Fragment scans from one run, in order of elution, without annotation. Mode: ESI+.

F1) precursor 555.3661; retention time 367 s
264.2547:50.3, 266.2673:67.8, 292.2879:97.1, 552.7895:59.1, 553.2897:100.0

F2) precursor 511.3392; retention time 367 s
509.2547:100.0

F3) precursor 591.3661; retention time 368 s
193.0336:14.0, 211.0437:10.9, 285.1237:9.8, 423.1943:11.1, 479.2508:100.0, 480.2600:31.3, 481.2733:15.7, 531.3555:16.2, 535.3215:11.2, 588.4124:13.0, 589.4252:21.0

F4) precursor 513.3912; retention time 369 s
511.3531:100.0

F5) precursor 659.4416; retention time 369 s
223.1316:8.5, 269.1347:8.2, 465.3219:12.5, 519.4441:11.9, 599.4269:23.0, 600.4357:12.3, 656.3952:11.5, 656.9030:9.9, 657.3707:100.0, 657.9157:14.8

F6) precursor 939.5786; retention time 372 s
471.2198:42.4, 472.2334:34.2, 528.2985:29.2, 661.4031:100.0, 662.4109:53.8, 882.5867:41.9, 882.9047:32.6, 935.5923:66.6, 935.9375:97.4, 936.0963:30.0, 936.2597:76.6, 936.6091:67.9, 937.6009:90.7

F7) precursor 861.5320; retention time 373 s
163.0946:15.2, 296.1542:16.5, 311.2813:16.4, 314.1647:31.3, 360.1696:27.2, 378.1792:19.2, 415.1663:88.2, 416.1673:20.3, 471.2288:94.2, 472.2343:23.5, 527.2911:100.0, 528.2925:33.7, 563.2202:24.1, 581.2324:40.2, 619.2784:23.1, 628.3859:20.2, 675.3491:18.3, 731.4134:15.3, 740.5074:27.1, 800.5311:41.4, 858.5370:57.0, 859.5462:41.2

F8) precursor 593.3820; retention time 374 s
211.0490:3.7, 213.0664:7.2, 311.2810:4.7, 367.1212:4.1, 419.2327:4.5, 421.2445:6.8, 479.2545:15.9, 480.2557:3.0, 481.2679:8.8, 531.3538:6.6, 533.3730:15.4, 534.3767:5.7, 591.3813:100.0, 591.8774:4.3

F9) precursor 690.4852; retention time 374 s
205.0720:10.5, 223.0849:4.4, 233.0682:8.8, 251.0795:56.2, 252.0814:8.1, 269.0887:18.4, 270.0948:4.4, 325.1561:9.4, 407.1554:9.4, 459.2587:5.0, 516.3226:4.5, 519.2874:21.3, 520.2911:4.6, 549.4805:100.0, 550.4822:39.7, 551.4928:13.3, 579.3077:10.1, 628.4509:6.0, 631.4144:34.3, 632.4226:14.0, 687.4630:13.8, 688.4705:66.9

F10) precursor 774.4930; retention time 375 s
242.1424:11.6, 260.1545:23.5, 270.1383:27.8, 277.0957:19.7, 288.1464:41.2, 295.1103:15.4, 306.1590:19.2, 316.1443:13.0, 334.1519:34.3, 352.1633:14.0, 381.3242:18.6, 430.2091:20.7, 542.3391:41.1, 602.3591:36.4, 603.3646:17.1, 654.4709:31.9, 655.4681:13.3, 662.3826:13.5, 712.4727:15.7, 714.4886:87.1, 715.4907:34.0, 772.4952:100.0

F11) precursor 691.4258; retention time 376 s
205.0721:18.0, 223.0828:12.1, 233.0673:20.9, 251.0786:79.2, 252.0836:10.1, 269.0903:52.2, 325.1508:15.0, 347.1370:9.1, 407.1567:11.2, 459.2607:19.4, 516.3210:9.4, 519.2843:29.5, 549.4793:100.0, 550.4811:38.4, 551.4935:22.8, 571.3910:16.2, 579.3091:13.2, 628.4496:13.1, 631.4130:60.4, 632.4197:22.5, 688.4718:88.7, 689.4717:46.3

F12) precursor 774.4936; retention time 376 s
242.1400:13.1, 260.1513:24.8, 288.1491:27.8, 306.1571:13.2, 316.1408:16.5, 332.1456:13.2, 334.1516:34.0, 352.1639:16.9, 381.3226:17.4, 430.2134:17.4, 542.3388:45.7, 543.3391:12.3, 602.3588:42.2, 603.3641:13.3, 654.4615:35.4, 655.4684:14.0, 662.3834:14.8, 712.4794:15.9, 714.4924:72.0, 715.4865:41.3, 716.4844:13.9, 772.4949:100.0

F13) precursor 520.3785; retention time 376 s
190.1025:6.4, 191.0972:7.4, 208.1239:6.3, 209.1045:5.6, 250.1302:100.0, 251.1324:14.5, 278.1263:34.3, 296.1380:37.2, 408.2657:20.8, 409.2665:9.2, 516.7701:4.8, 517.3448:6.2

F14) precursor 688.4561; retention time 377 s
205.0708:12.8, 233.0665:11.2, 251.0788:45.4, 269.0902:31.3, 308.1405:10.5, 325.1518:10.0, 347.1317:8.6, 404.1920:11.7, 459.2564:10.8, 516.3218:26.9, 519.2802:12.1, 549.4800:100.0, 550.4816:23.4, 551.4951:8.5, 571.3884:8.9, 576.3438:12.4, 628.4469:36.6, 629.4528:15.4, 631.4105:39.4, 632.4177:7.4, 685.3678:6.5, 686.4556:34.7

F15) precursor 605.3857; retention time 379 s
161.0444:6.3, 179.0544:11.5, 189.0411:6.6, 207.0505:19.9, 225.0620:53.4, 226.0654:7.8, 281.1269:6.4, 299.1360:5.7, 321.1181:13.4, 381.1398:5.9, 433.2462:50.3, 434.2478:9.2, 489.3093:9.4, 490.3064:5.6, 491.3127:4.7, 493.2679:47.8, 494.2719:11.7, 545.3728:100.0, 546.3751:26.5, 547.3771:5.4, 602.4313:24.7, 603.4353:16.4

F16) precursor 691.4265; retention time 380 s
205.0728:6.5, 233.0665:10.1, 251.0784:34.5, 252.0818:7.5, 269.0903:6.4, 308.1368:5.4, 404.1936:7.9, 516.3160:6.9, 517.3249:6.7, 519.2863:6.1, 549.4770:46.0, 550.4810:21.3, 551.4921:7.1, 576.3448:6.2, 605.3937:6.5, 628.4471:13.0, 629.4490:7.8, 631.4123:8.6, 632.4299:8.7, 688.4695:89.6, 689.4708:46.0, 691.4338:100.0

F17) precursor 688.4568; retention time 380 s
205.0730:9.4, 233.0675:11.0, 244.1175:6.7, 251.0784:43.4, 262.1317:8.2, 269.0896:8.1, 290.1245:8.8, 308.1356:12.4, 325.1560:6.5, 404.1871:8.6, 514.3066:6.1, 516.3200:20.0, 519.2836:7.0, 549.4772:100.0, 550.4847:27.8, 551.4933:10.1, 576.3445:16.8, 605.3875:7.0, 628.4473:28.8, 629.4478:15.6, 631.4091:18.2, 686.4541:56.0

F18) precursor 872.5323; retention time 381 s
292.2883:36.7, 293.2911:19.6, 298.1629:31.0, 308.1490:37.7, 311.2857:20.4, 326.1642:69.0, 327.1653:30.5, 336.1516:34.2, 344.1710:88.0, 354.1543:40.7, 355.1706:18.5, 372.1695:62.6, 390.1798:71.7, 507.2913:19.3, 640.3718:44.9, 700.3937:20.1, 701.4045:34.8, 752.5056:40.4, 812.5261:100.0, 813.5428:72.8, 814.5640:37.7, 869.5825:27.0

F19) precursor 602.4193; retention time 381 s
161.0424:5.3, 179.0532:9.4, 207.0513:21.0, 225.0612:39.2, 281.1231:11.7, 299.1390:7.5, 321.1221:12.0, 376.1625:10.5, 378.1784:10.7, 381.1435:5.0, 433.2447:48.0, 434.2495:5.3, 488.2896:23.0, 489.2959:11.2, 490.3040:43.3, 491.3071:18.1, 493.2674:35.9, 494.2747:4.5, 545.3735:68.8, 546.3757:9.5, 599.4102:16.3, 600.4155:100.0

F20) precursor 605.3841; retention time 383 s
179.0581:2.3, 197.0674:2.3, 207.0544:6.3, 225.0616:18.8, 226.0697:2.2, 321.1212:2.8, 337.1925:2.5, 377.1796:2.5, 378.1775:5.5, 381.1383:3.2, 433.2471:15.5, 434.2499:6.4, 489.3105:3.1, 490.3051:14.3, 491.3080:6.4, 493.2700:20.2, 494.2703:4.5, 495.2810:3.6, 545.3715:27.5, 546.3750:10.5, 602.4324:100.0, 603.4373:62.3

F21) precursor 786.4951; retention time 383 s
254.1438:25.0, 272.1507:17.7, 282.1367:53.9, 300.1481:93.4, 301.1498:16.6, 318.1598:38.2, 328.1435:23.6, 346.1538:100.0, 347.1609:16.3, 364.1672:25.1, 442.2086:25.4, 554.3370:62.7, 555.3337:16.2, 614.3589:48.4, 615.3646:23.3, 666.4682:47.9, 667.4694:14.9, 674.3796:13.0, 726.4871:78.7, 727.5038:59.1, 728.5054:13.9, 783.5387:11.6

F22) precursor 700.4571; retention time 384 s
246.1341:16.9, 256.1212:23.9, 257.1252:9.5, 274.1311:37.9, 275.1325:9.7, 292.1419:14.4, 302.1245:26.0, 317.1601:8.0, 320.1376:77.0, 321.1400:15.3, 360.1249:7.4, 416.1924:32.4, 417.2002:9.2, 445.2501:7.9, 528.3209:100.0, 529.3259:27.0, 584.3865:11.3, 588.3450:33.8, 589.3491:10.9, 640.4503:95.1, 641.4555:43.6, 642.4579:7.8

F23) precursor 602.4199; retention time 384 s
207.0456:6.6, 225.0627:13.5, 281.1288:5.6, 378.1826:6.2, 433.2424:15.5, 488.2831:9.1, 489.3004:6.0, 490.3047:43.7, 491.3029:8.7, 493.2659:22.8, 545.3711:36.0, 599.4099:30.6, 600.4155:100.0

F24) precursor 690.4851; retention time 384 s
280.2541:5.5, 320.1324:5.4, 516.3172:6.2, 519.3467:9.3, 520.3549:12.3, 525.2822:5.0, 549.4817:100.0, 550.4846:31.9, 551.4916:10.7, 552.4904:5.3, 628.4462:5.7, 631.4166:7.3, 687.4647:50.6, 688.4688:53.8

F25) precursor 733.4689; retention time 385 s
279.0793:23.4, 449.2035:42.5, 509.2241:19.6, 519.3622:12.8, 561.3314:72.3, 562.3376:26.4, 563.4933:34.2, 575.4926:12.8, 605.4626:15.5, 621.3547:27.6, 673.4626:29.1, 674.4492:12.4, 730.5247:22.8, 731.4983:100.0

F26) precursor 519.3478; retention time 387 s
295.1046:9.1, 407.2300:100.0, 408.2354:27.5, 517.3749:25.7

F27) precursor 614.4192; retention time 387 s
372.1671:7.1, 390.1776:37.8, 391.1830:9.3, 428.2316:4.4, 502.3048:100.0, 503.3076:34.0, 504.3075:5.8, 558.3690:4.1

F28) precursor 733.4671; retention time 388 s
305.1613:13.1, 449.2075:39.9, 450.2100:8.9, 509.2262:15.8, 561.3322:66.9, 562.3394:26.2, 563.4985:19.0, 603.3457:10.4, 621.3588:23.0, 669.4319:14.7, 673.4559:56.2, 674.4623:14.6, 730.5197:32.8, 731.4993:100.0

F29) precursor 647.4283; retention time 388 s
405.1751:9.2, 423.1891:36.0, 424.1967:13.2, 517.3010:11.4, 518.3085:6.0, 535.3157:100.0, 536.3187:36.2, 643.4361:18.8, 644.4418:17.8, 645.4459:10.6

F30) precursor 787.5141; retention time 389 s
300.1479:32.6, 305.1405:45.1, 311.2831:33.7, 346.1523:52.7, 545.3477:32.0, 593.4167:23.1, 615.3957:30.9, 727.5148:100.0, 784.5289:27.3

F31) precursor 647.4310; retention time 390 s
311.0617:6.7, 405.1765:10.8, 423.1890:25.5, 424.1977:13.8, 497.2679:16.8, 517.2980:14.5, 535.3108:100.0, 536.3167:26.0, 537.3119:8.8, 643.4323:7.7, 644.4363:18.9, 645.4461:10.4

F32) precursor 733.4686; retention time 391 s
279.0707:10.2, 431.1967:9.8, 449.2007:40.5, 561.3327:58.4, 562.3297:20.1, 563.4960:12.5, 618.3813:11.5, 621.3514:20.8, 673.4576:53.4, 674.4570:38.1, 675.4600:10.1, 730.5104:44.4, 731.4918:100.0

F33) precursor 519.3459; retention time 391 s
407.2264:100.0, 408.2267:23.2, 517.3633:41.9

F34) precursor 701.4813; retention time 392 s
320.1312:29.1, 459.3065:47.8, 589.3754:100.0, 590.3801:28.2, 640.4412:29.1

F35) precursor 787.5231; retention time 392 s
311.2798:27.2, 323.1436:38.1, 485.3164:23.5, 615.3834:47.1, 675.4164:26.7, 705.5279:36.8, 727.5187:100.0, 728.5148:62.2, 784.1537:27.2

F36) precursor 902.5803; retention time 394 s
285.0989:6.0, 303.1104:6.2, 314.1587:8.4, 331.1036:5.7, 342.1495:8.3, 349.1116:9.2, 360.1618:4.9, 370.1536:4.5, 388.1602:7.9, 406.1740:4.9, 726.4826:6.1, 730.4274:4.7, 782.5528:6.1, 783.5524:4.2, 841.5628:5.1, 842.5667:18.5, 843.5679:7.6, 845.5209:5.3, 898.6155:5.7, 899.5928:18.0, 900.5820:22.0, 902.5868:100.0

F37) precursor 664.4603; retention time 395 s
278.1223:15.0, 324.1332:6.2, 380.1952:5.4, 440.2072:12.0, 552.3401:23.7, 553.3386:10.1, 660.4589:8.1, 661.4624:12.7, 662.4789:10.3, 664.4655:100.0

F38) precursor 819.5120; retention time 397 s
259.0823:10.2, 277.0928:9.8, 283.1022:3.1, 287.0748:6.8, 293.1576:4.8, 305.0887:12.6, 323.0982:13.4, 324.0987:4.3, 362.1428:4.0, 587.3432:4.3, 588.3428:3.1, 644.4036:4.2, 647.3654:5.3, 699.4689:5.2, 756.5339:9.5, 757.5312:4.5, 759.4916:12.0, 760.4928:4.2, 761.5009:4.7, 816.5508:43.6, 817.5514:24.5, 819.5163:100.0

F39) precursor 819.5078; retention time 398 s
241.0698:5.4, 259.0827:11.2, 277.0934:10.5, 283.1033:5.3, 287.0761:7.5, 305.0858:12.0, 323.0996:9.1, 362.1470:3.9, 379.1585:3.9, 587.3425:4.5, 589.3553:4.1, 644.4038:4.9, 647.3658:4.0, 699.4747:7.7, 756.5290:10.8, 757.5308:7.0, 759.4962:10.4, 760.5032:5.9, 815.5532:3.6, 816.5519:42.3, 817.5537:32.5, 819.5190:100.0

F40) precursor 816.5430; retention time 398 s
259.0829:7.4, 277.0915:6.6, 287.0772:4.9, 293.1544:5.5, 305.0883:9.4, 323.0994:16.4, 334.1582:3.9, 362.1428:7.9, 532.2753:5.2, 587.3412:6.7, 642.3986:4.0, 644.3998:9.7, 645.4052:5.5, 699.4699:5.6, 704.4213:4.1, 754.5272:5.6, 756.5294:12.9, 757.5319:10.1, 759.4941:16.1, 813.5562:16.6, 814.5441:29.1, 816.5516:100.0

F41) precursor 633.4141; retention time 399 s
409.1758:23.8, 411.1782:42.3, 521.2964:100.0, 522.3049:31.4, 523.3118:99.0, 631.4264:99.5

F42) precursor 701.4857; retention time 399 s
311.2862:3.8, 375.1746:11.4, 376.1736:6.6, 431.2357:5.9, 459.3027:12.9, 460.2996:6.3, 477.2430:3.5, 505.3112:3.6, 589.3687:14.6, 590.3711:5.5, 635.4405:3.7, 698.9642:3.5, 701.4951:100.0

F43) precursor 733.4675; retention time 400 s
207.0871:16.0, 233.0663:13.2, 261.0631:22.3, 279.0729:86.9, 280.0742:18.3, 297.0815:31.8, 449.2008:27.8, 505.2613:19.3, 506.2667:12.5, 509.2252:13.7, 561.3307:90.4, 562.3285:28.2, 563.3393:12.4, 617.3890:18.3, 618.3867:25.2, 621.3506:45.2, 622.3552:22.3, 673.4521:100.0, 674.4593:43.0, 675.4619:15.4, 730.5115:75.8, 731.5056:82.6

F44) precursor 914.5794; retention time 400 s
308.1491:4.5, 314.1529:4.2, 326.1602:5.8, 332.1706:4.1, 336.1504:2.9, 344.1731:3.4, 354.1562:8.6, 360.1602:3.2, 372.1695:7.5, 378.1720:3.8, 400.1582:6.2, 418.1701:11.5, 682.4156:3.3, 742.4399:4.4, 743.4427:2.9, 794.5426:4.0, 854.5692:9.4, 855.5801:7.8, 856.5884:5.1, 857.5898:4.0, 911.6201:2.8, 914.5909:100.0

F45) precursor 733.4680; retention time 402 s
207.0887:11.8, 233.0680:22.2, 235.0815:14.9, 251.0826:19.2, 261.0660:21.7, 279.0731:89.8, 280.0760:12.7, 297.0853:34.5, 353.1513:13.3, 449.2060:27.9, 505.2635:15.1, 506.2652:12.8, 561.3323:100.0, 562.3288:28.7, 617.3926:14.9, 618.3911:23.1, 621.3566:35.1, 673.4575:95.1, 674.4607:52.7, 675.4621:11.6, 730.5153:80.6, 731.5066:56.4

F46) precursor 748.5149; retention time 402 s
228.0690:19.4, 312.2023:13.3, 464.2516:17.4, 506.3304:21.9, 576.3782:36.9, 577.3762:13.0, 636.3914:20.1, 666.5181:23.0, 688.5081:100.0, 689.5129:48.5, 745.4986:17.5, 745.9520:11.4, 746.4803:17.4

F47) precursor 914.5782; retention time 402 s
286.1676:28.8, 314.1630:49.0, 326.1582:24.8, 332.1699:61.7, 342.1570:40.4, 354.1595:41.5, 360.1682:39.5, 372.1675:26.6, 378.1770:37.7, 388.2292:24.6, 400.1577:32.4, 572.3782:25.5, 684.4449:33.0, 742.4529:33.0, 744.4604:25.3, 794.5458:32.2, 854.5773:93.8, 855.5840:65.4, 856.5879:100.0, 857.5871:61.4, 911.6215:66.7, 912.6229:47.9

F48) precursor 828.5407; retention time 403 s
260.1518:15.6, 288.1471:22.5, 300.1464:25.4, 302.1587:21.0, 328.1386:32.4, 334.1497:47.5, 346.1512:20.3, 374.1513:33.5, 544.2819:24.0, 546.2864:16.2, 656.4073:67.2, 657.4169:25.1, 658.4211:48.5, 712.4744:27.3, 716.4319:23.6, 718.4468:20.7, 768.5323:100.0, 769.5424:31.7, 770.5467:67.7, 771.5511:15.7, 825.5577:19.3, 826.0246:15.6

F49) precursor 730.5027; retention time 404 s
233.0691:29.4, 251.0795:38.8, 261.0586:36.6, 279.0750:100.0, 280.0785:13.8, 289.1342:15.5, 294.1203:36.3, 297.0817:54.8, 353.1451:22.1, 391.2701:37.2, 417.2838:17.9, 449.1992:15.8, 477.3078:43.4, 553.3770:13.3, 561.3291:35.0, 562.3243:16.5, 618.3894:24.9, 621.3570:23.9, 673.4555:65.7, 674.4670:12.5, 727.5157:30.0, 728.5030:47.9

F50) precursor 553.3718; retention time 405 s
263.1895:3.5, 313.1722:100.0, 314.1735:12.6, 315.1687:3.5

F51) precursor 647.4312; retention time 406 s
190.1119:16.1, 286.1281:23.3, 304.1403:28.9, 322.1608:17.0, 350.1413:16.1, 378.2172:31.0, 423.1888:38.4, 434.2865:18.1, 535.3197:100.0, 536.3297:40.9, 643.4396:16.8, 644.4462:38.1, 645.4447:18.3

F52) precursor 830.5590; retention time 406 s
260.1552:17.4, 270.1396:10.1, 288.1460:9.6, 295.1053:20.2, 306.1597:12.8, 311.2743:10.4, 334.1518:23.7, 352.1657:15.7, 374.1472:9.4, 486.2777:10.1, 546.3086:13.5, 598.3967:18.2, 599.4018:12.7, 658.4276:20.6, 710.5327:15.7, 718.4513:12.1, 768.5317:13.3, 770.5509:33.7, 771.5565:25.3, 828.5696:100.0

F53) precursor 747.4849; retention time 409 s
205.0737:15.0, 223.0867:8.7, 233.0714:18.4, 251.0826:82.9, 252.0858:9.8, 269.0942:43.8, 270.0966:8.2, 403.2037:16.2, 460.2578:9.5, 463.2251:23.3, 515.3295:18.3, 572.3916:20.9, 575.3576:45.8, 576.3589:15.1, 627.4653:10.0, 632.4155:8.6, 635.3788:11.8, 684.5205:17.6, 687.4860:48.9, 688.4936:24.8, 744.5449:100.0, 745.5469:75.0

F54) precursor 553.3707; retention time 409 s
263.1898:6.8, 313.1730:100.0, 314.1770:20.1, 315.1710:5.6, 550.6213:3.8

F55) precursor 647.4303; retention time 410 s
213.0630:30.5, 245.1066:8.1, 276.1558:9.1, 286.1375:9.0, 304.1427:12.8, 322.1587:19.3, 350.1480:10.6, 365.1828:13.4, 391.2730:23.4, 392.2778:8.9, 423.1923:49.4, 477.3136:24.1, 490.3453:9.4, 497.2778:21.2, 535.3227:100.0, 536.3253:24.0, 537.3362:25.7, 587.4328:8.0, 589.4488:40.2, 590.4433:8.8, 644.4768:31.2, 645.4662:10.1

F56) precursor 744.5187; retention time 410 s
205.0744:22.4, 233.0690:23.8, 251.0825:100.0, 269.0958:97.7, 308.1414:18.1, 403.2031:22.6, 460.2646:27.6, 463.2243:24.9, 515.3306:37.7, 518.2726:12.1, 572.3906:40.7, 573.3948:16.0, 575.3578:53.7, 627.4625:16.8, 630.3983:19.9, 632.4160:19.1, 635.3807:22.8, 684.5198:38.1, 685.5281:25.1, 687.4884:79.4, 688.4969:15.8, 742.5308:88.9

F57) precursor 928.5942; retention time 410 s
280.1660:33.0, 298.1782:27.9, 308.1537:17.8, 326.1656:100.0, 327.1743:29.4, 344.1770:88.8, 345.1749:25.6, 354.1680:32.2, 372.1774:82.9, 373.1780:30.8, 390.1847:95.5, 408.2002:15.2, 636.4288:14.9, 696.4509:35.7, 756.4788:32.0, 757.4875:19.6, 808.5856:37.4, 809.5952:28.7, 868.6082:52.2, 869.6175:84.3, 870.6342:30.5, 924.6483:34.8

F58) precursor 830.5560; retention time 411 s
259.0870:20.1, 277.0960:28.7, 288.1489:16.5, 295.1093:29.0, 314.1224:13.5, 316.1491:19.2, 334.1586:31.9, 352.1717:20.5, 374.1525:12.9, 477.3160:14.8, 478.3261:16.0, 598.4102:13.1, 656.4144:12.3, 658.4326:25.8, 718.4594:15.3, 768.5480:17.7, 770.5582:32.3, 771.5670:22.6, 773.5168:12.2, 826.6038:26.9, 827.6070:18.2, 828.5699:100.0

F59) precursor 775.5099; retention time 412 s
421.1419:13.3, 439.1545:9.9, 477.2047:9.1, 533.2650:19.5, 551.2819:36.5, 552.2870:15.9, 645.4005:9.9, 663.4127:100.0, 664.4117:43.9

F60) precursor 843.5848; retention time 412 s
254.1474:7.1, 272.1558:7.9, 273.1442:4.2, 282.1377:12.3, 300.1526:18.8, 318.1642:14.7, 328.1476:8.9, 346.1585:29.1, 347.1629:5.9, 364.1695:8.4, 498.2792:10.5, 558.3040:5.3, 610.4097:10.5, 611.4136:5.0, 670.4370:12.5, 671.4373:5.2, 722.5394:8.2, 723.5402:5.9, 730.4623:5.7, 782.5654:24.0, 783.5723:11.9, 843.5945:100.0

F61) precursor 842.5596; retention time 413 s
254.1456:17.8, 272.1555:22.5, 273.1416:14.9, 282.1413:32.5, 300.1529:80.1, 301.1514:11.8, 318.1637:49.7, 319.1673:12.2, 328.1497:34.6, 346.1581:100.0, 347.1609:19.5, 364.1717:19.5, 498.2804:25.8, 558.3024:20.8, 610.4105:28.9, 670.4333:51.9, 671.4390:21.9, 722.5441:21.9, 730.4624:19.8, 731.4600:10.4, 782.5646:68.7, 783.5699:41.0

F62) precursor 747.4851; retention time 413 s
205.0743:4.7, 233.0721:6.2, 251.0826:38.9, 252.0856:6.2, 269.0929:15.5, 290.1315:3.8, 308.1438:7.5, 403.2038:2.9, 460.2642:5.9, 463.2248:4.8, 515.3329:4.8, 572.3959:14.6, 573.4005:4.3, 575.3577:5.8, 632.4166:6.3, 635.3813:4.7, 684.5215:8.6, 685.5293:5.0, 687.4896:10.3, 688.5001:4.0, 744.5478:100.0, 745.5490:63.9

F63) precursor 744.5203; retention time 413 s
205.0746:10.6, 233.0723:10.8, 251.0822:100.0, 262.1361:13.1, 269.0976:22.0, 280.1432:11.0, 308.1437:34.1, 458.2455:15.6, 460.2612:26.8, 461.2601:10.1, 520.2859:14.3, 521.2938:10.6, 572.3927:50.9, 573.3962:20.7, 575.3651:16.5, 630.4096:10.0, 632.4211:38.7, 633.4209:14.0, 684.5250:35.4, 685.5278:25.4, 687.4883:26.3, 742.5353:77.2

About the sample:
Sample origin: Pseudomonas fluorescens
Instrument: micrOTOF-Q II
This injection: method: micrOTOF-Q II; material: bacterial culture extract
Title: 370 UK Pseudomonas
Tags: Pseudomonas, specialized metabolites, natural products
